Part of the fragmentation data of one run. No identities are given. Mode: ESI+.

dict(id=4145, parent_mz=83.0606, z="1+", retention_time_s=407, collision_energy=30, ms2={56.050: 2, 83.061: 100})

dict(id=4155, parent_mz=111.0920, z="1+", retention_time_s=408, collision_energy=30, ms2={70.065: 22, 111.092: 100})

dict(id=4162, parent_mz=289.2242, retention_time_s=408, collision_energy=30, ms2={59.061: 100, 63.775: 7, 149.354: 7, 198.642: 7, 265.972: 7})

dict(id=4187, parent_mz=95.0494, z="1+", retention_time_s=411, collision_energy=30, ms2={67.054: 13, 95.049: 100})

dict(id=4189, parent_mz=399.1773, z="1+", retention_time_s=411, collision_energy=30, ms2={162.055: 100})

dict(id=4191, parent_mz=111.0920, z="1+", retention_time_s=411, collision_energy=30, ms2={70.065: 22, 111.092: 100})

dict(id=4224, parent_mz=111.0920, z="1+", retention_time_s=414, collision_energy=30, ms2={70.065: 22, 111.092: 100})

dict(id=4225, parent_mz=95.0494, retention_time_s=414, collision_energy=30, ms2={56.051: 7, 95.049: 100})

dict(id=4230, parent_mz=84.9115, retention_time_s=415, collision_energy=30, ms2={58.925: 1, 84.911: 100})

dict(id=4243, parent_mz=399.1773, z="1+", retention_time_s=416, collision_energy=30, ms2={162.055: 100})

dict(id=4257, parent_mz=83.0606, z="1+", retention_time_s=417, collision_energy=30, ms2={56.050: 1, 83.061: 100})

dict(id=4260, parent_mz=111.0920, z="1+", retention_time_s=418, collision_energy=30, ms2={70.065: 21, 111.092: 100})

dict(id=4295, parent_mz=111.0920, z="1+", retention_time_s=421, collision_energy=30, ms2={70.065: 22, 111.092: 100})

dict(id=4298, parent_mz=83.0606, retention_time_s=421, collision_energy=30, ms2={56.050: 1, 83.061: 100})

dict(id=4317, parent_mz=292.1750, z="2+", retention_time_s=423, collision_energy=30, ms2={60.081: 34, 79.055: 12, 81.070: 23, 85.029: 100, 88.039: 12, 93.070: 12, 95.086: 22, 122.924: 12, 124.922: 12, 222.660: 23})

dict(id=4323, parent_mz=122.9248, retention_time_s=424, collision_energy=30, ms2={94.081: 100})

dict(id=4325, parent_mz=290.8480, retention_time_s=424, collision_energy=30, ms2={122.925: 100, 206.886: 9})

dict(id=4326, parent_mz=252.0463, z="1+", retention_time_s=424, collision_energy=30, ms2={62.094: 100, 93.972: 92, 99.058: 97})

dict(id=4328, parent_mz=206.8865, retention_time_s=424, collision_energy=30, ms2={122.925: 100})

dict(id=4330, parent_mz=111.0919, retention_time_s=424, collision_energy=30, ms2={70.065: 23, 111.092: 100})

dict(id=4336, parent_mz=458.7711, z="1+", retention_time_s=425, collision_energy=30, ms2={122.925: 100, 206.886: 48, 290.847: 5})

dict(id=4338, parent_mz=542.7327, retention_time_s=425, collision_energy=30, ms2={122.925: 100, 206.887: 87, 290.848: 31})

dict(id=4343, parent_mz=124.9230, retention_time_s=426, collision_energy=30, ms2={50.209: 96, 51.922: 84, 64.296: 87, 78.795: 100, 105.697: 94})

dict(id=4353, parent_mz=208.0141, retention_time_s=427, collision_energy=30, ms2={123.928: 5, 130.843: 5, 149.061: 22, 173.796: 4, 208.014: 100})

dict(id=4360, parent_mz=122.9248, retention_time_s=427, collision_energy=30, ms2={65.080: 94, 79.359: 96, 91.185: 100})

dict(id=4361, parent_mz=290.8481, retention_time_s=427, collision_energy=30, ms2={122.925: 100, 206.887: 9})

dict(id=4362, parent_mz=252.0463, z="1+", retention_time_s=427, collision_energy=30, ms2={157.924: 79, 167.904: 100})

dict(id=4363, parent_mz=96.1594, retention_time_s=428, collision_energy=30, ms2={79.054: 28, 80.050: 18, 81.058: 100})

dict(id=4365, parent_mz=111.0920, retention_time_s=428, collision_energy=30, ms2={70.065: 22, 111.092: 100})

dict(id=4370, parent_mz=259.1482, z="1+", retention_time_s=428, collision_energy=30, ms2={60.131: 81, 73.344: 80, 200.694: 100})

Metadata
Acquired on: Thermo Q Exactive Plus Orbitrap
Study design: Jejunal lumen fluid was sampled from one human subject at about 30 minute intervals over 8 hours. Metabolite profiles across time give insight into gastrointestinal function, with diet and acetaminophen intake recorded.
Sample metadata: method: HILIC, positive mode; run type: pooled QC; material: Jejunum
Dataset: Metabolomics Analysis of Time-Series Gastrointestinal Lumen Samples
